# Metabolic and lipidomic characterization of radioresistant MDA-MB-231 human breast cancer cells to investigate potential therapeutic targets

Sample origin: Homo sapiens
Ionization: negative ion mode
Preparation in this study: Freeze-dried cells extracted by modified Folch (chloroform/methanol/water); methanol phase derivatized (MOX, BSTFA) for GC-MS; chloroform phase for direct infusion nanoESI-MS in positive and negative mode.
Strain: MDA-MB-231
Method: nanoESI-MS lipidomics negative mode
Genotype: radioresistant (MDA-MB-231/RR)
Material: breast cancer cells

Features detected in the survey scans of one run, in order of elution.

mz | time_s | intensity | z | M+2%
783.4 | 88 | 2.8e3 | - | -
593.5 | 88 | 4.0e3 | - | -
626.2 | 88 | 3.3e3 | - | -
820.5 | 88 | 3.1e3 | - | -
883.5 | 88 | 3.1e3 | 1 | -
835.6 | 88 | 4.5e3 | - | -
762.4 | 88 | 4.1e3 | - | -
762.2 | 88 | 3.5e3 | - | -
510.0 | 88 | 3.3e3 | - | -
744.7 | 88 | 3.2e3 | - | -
745.7 | 88 | 3.0e3 | - | -
718.6 | 88 | 7.4e3 | 1 | -
790.5 | 88 | 6.6e3 | - | -
886.6 | 88 | 5.8e3 | - | -
576.3 | 88 | 5.5e3 | - | -
863.7 | 88 | 5.2e3 | - | -
806.4 | 88 | 5.2e3 | - | -
580.3 | 88 | 5.2e3 | - | -
1062.5 | 88 | 3.7e3 | - | -
1062.2 | 88 | 3.7e3 | - | -
597.9 | 88 | 3.6e3 | - | -
606.1 | 88 | 3.4e3 | - | -
569.2 | 88 | 2.9e3 | - | -
1063.8 | 88 | 2.9e3 | - | -
883.7 | 88 | 2.7e3 | - | -
617.6 | 88 | 3.7e3 | - | -
1038.4 | 88 | 2.9e3 | - | -
721.6 | 88 | 2.8e3 | - | -
605.0 | 88 | 2.6e3 | - | -
509.1 | 88 | 6.3e3 | - | -
540.2 | 88 | 4.2e3 | - | -
833.7 | 88 | 3.9e3 | - | -
600.1 | 88 | 3.6e3 | - | -
1067.0 | 88 | 3.4e3 | 1 | -
642.0 | 88 | 3.2e3 | - | -
1039.0 | 88 | 2.8e3 | - | -
605.8 | 88 | 2.7e3 | - | -
1042.7 | 88 | 2.7e3 | 1 | -
633.0 | 88 | 4.5e3 | - | -
559.5 | 88 | 4.5e3 | - | -
508.6 | 88 | 4.0e3 | - | -
630.5 | 88 | 3.8e3 | - | -
804.4 | 88 | 2.6e3 | - | -
550.1 | 88 | 4.3e3 | - | -
775.7 | 88 | 3.3e3 | - | -
750.8 | 88 | 2.8e3 | - | -
624.1 | 88 | 2.7e3 | - | -
776.5 | 89 | 3.4e3 | - | -
566.9 | 89 | 5.8e3 | - | -
589.0 | 89 | 4.9e3 | - | -
783.7 | 89 | 3.4e3 | - | -
593.1 | 89 | 3.3e3 | - | -
599.5 | 89 | 3.2e3 | - | -
612.9 | 89 | 5.9e3 | - | -
534.1 | 89 | 4.3e3 | - | -
552.3 | 89 | 4.0e3 | 1 | -
721.5 | 89 | 3.1e3 | - | -
607.0 | 89 | 7.1e3 | - | -
887.4 | 89 | 3.0e3 | - | -
629.9 | 89 | 2.6e3 | - | -
577.5 | 89 | 3.9e3 | - | -
539.8 | 89 | 3.5e3 | - | -
748.7 | 89 | 5.7e3 | - | -
809.7 | 89 | 3.6e3 | - | -
556.3 | 89 | 3.5e3 | - | -
747.4 | 89 | 6.8e3 | - | -
593.8 | 89 | 6.6e3 | - | -
509.3 | 89 | 5.7e3 | - | -
597.2 | 89 | 4.0e3 | - | -
598.2 | 89 | 3.4e3 | - | -
722.7 | 89 | 3.1e3 | 1 | -
774.7 | 89 | 2.8e3 | - | -
559.2 | 89 | 7.4e3 | - | -
785.2 | 89 | 6.6e3 | - | -
558.2 | 89 | 5.5e3 | - | -
640.0 | 89 | 2.8e3 | - | -
761.2 | 90 | 7.1e3 | - | -
632.2 | 90 | 5.2e3 | - | -
819.5 | 90 | 4.3e3 | 1 | -
551.2 | 90 | 4.1e3 | - | -
764.5 | 90 | 3.1e3 | - | -
764.5 | 90 | 3.1e3 | - | -
1089.1 | 90 | 2.7e3 | - | -
791.6 | 90 | 2.7e3 | - | -
1038.5 | 90 | 2.6e3 | - | -
608.2 | 90 | 6.9e3 | - | -
557.2 | 90 | 5.9e3 | - | -
807.0 | 90 | 5.2e3 | - | -
632.7 | 90 | 4.3e3 | - | -
721.7 | 90 | 3.7e3 | - | -
836.8 | 90 | 3.1e3 | 1 | -
579.8 | 90 | 3.0e3 | - | -
626.3 | 90 | 3.2e3 | 1 | -
811.4 | 90 | 2.8e3 | - | -
590.2 | 90 | 4.8e3 | - | -
863.6 | 90 | 4.3e3 | - | -
556.5 | 90 | 3.7e3 | - | -
630.4 | 90 | 3.5e3 | - | -
609.5 | 90 | 5.4e3 | - | -
580.6 | 90 | 4.9e3 | - | -
592.2 | 90 | 5.1e3 | - | -
835.7 | 90 | 3.8e3 | - | -
589.4 | 90 | 3.1e3 | - | -
539.3 | 91 | 6.5e3 | - | -
614.0 | 91 | 4.7e3 | - | -
719.6 | 91 | 3.8e3 | - | -
716.6 | 91 | 2.6e3 | - | -
887.6 | 91 | 4.9e3 | - | -
1040.6 | 91 | 3.6e3 | - | -
507.1 | 91 | 2.6e3 | - | -
550.8 | 91 | 3.0e3 | - | -
1038.5 | 91 | 2.8e3 | - | -
511.1 | 91 | 5.6e3 | - | -
784.8 | 91 | 4.2e3 | - | -
805.5 | 91 | 3.8e3 | - | -
579.1 | 91 | 3.6e3 | - | -
773.6 | 91 | 2.7e3 | - | -
533.8 | 91 | 2.6e3 | - | -
560.2 | 91 | 5.1e3 | - | -
550.4 | 91 | 4.6e3 | - | -
1067.8 | 91 | 3.6e3 | - | -
1064.2 | 91 | 3.2e3 | - | -
575.8 | 91 | 3.0e3 | - | -
597.8 | 91 | 2.7e3 | - | -
1063.3 | 91 | 2.7e3 | - | -
1038.5 | 91 | 2.7e3 | - | -
785.2 | 91 | 6.2e3 | - | -
538.3 | 91 | 5.9e3 | - | -
888.7 | 91 | 3.5e3 | - | -
605.2 | 91 | 2.8e3 | - | -
748.6 | 91 | 6.0e3 | 1 | -
1065.9 | 91 | 4.4e3 | - | -
630.8 | 91 | 4.1e3 | - | -
640.1 | 91 | 3.6e3 | - | -
774.5 | 91 | 3.4e3 | - | -
538.0 | 91 | 6.6e3 | - | -
578.4 | 91 | 4.9e3 | - | -
631.0 | 91 | 4.2e3 | - | -
557.6 | 91 | 3.9e3 | - | -
614.3 | 91 | 3.5e3 | - | -
722.6 | 91 | 3.1e3 | 1 | -
569.2 | 91 | 2.7e3 | - | -
1041.1 | 91 | 2.6e3 | - | -
509.0 | 92 | 6.6e3 | - | -
559.8 | 92 | 4.3e3 | - | -
758.9 | 92 | 3.9e3 | - | -
861.8 | 92 | 3.2e3 | - | -
746.6 | 92 | 2.9e3 | - | -
523.1 | 92 | 2.6e3 | - | -
533.0 | 92 | 3.1e3 | - | -
793.4 | 92 | 2.9e3 | - | -
578.1 | 92 | 6.7e3 | - | -
534.3 | 92 | 4.9e3 | - | -
758.6 | 92 | 4.4e3 | - | -
836.6 | 92 | 3.1e3 | - | -
615.7 | 92 | 4.4e3 | - | -
575.7 | 92 | 3.2e3 | - | -
549.6 | 92 | 2.9e3 | - | -
783.8 | 92 | 4.0e3 | - | -
618.1 | 92 | 3.4e3 | 1 | -
837.5 | 92 | 2.8e3 | 1 | -
889.6 | 92 | 2.8e3 | - | -
818.5 | 92 | 4.9e3 | - | -
589.0 | 92 | 4.0e3 | - | -
861.6 | 92 | 3.9e3 | - | -
549.0 | 92 | 3.8e3 | - | -
539.7 | 92 | 3.6e3 | - | -
750.6 | 92 | 3.6e3 | - | -
1086.7 | 92 | 3.1e3 | - | -
551.9 | 92 | 3.0e3 | - | -
634.1 | 92 | 2.9e3 | - | -
1063.6 | 92 | 2.6e3 | - | -
507.0 | 92 | 2.6e3 | - | -
886.6 | 92 | 5.7e3 | - | -
758.2 | 92 | 4.5e3 | - | -
805.6 | 92 | 3.6e3 | - | -
747.2 | 92 | 3.5e3 | - | -
626.1 | 92 | 3.4e3 | - | -
888.7 | 92 | 2.7e3 | - | -
484.5 | 92 | 2.6e3 | - | -
557.2 | 93 | 5.4e3 | - | -
591.2 | 93 | 3.5e3 | - | -
523.2 | 93 | 3.4e3 | 1 | -
1063.7 | 93 | 2.8e3 | - | -
611.0 | 93 | 7.4e3 | - | -
566.6 | 93 | 5.9e3 | - | -
885.3 | 93 | 5.6e3 | - | -
567.9 | 93 | 4.6e3 | - | -
1069.3 | 93 | 3.2e3 | - | -
617.6 | 93 | 3.0e3 | - | -
745.7 | 93 | 2.7e3 | - | -
783.3 | 93 | 2.7e3 | - | -
613.2 | 93 | 5.5e3 | - | -
612.5 | 93 | 5.2e3 | - | -
511.4 | 93 | 5.2e3 | - | -
556.4 | 93 | 4.1e3 | - | -
510.3 | 93 | 3.5e3 | - | -
610.0 | 93 | 6.3e3 | - | -
761.7 | 93 | 4.8e3 | - | -
552.1 | 93 | 3.8e3 | - | -
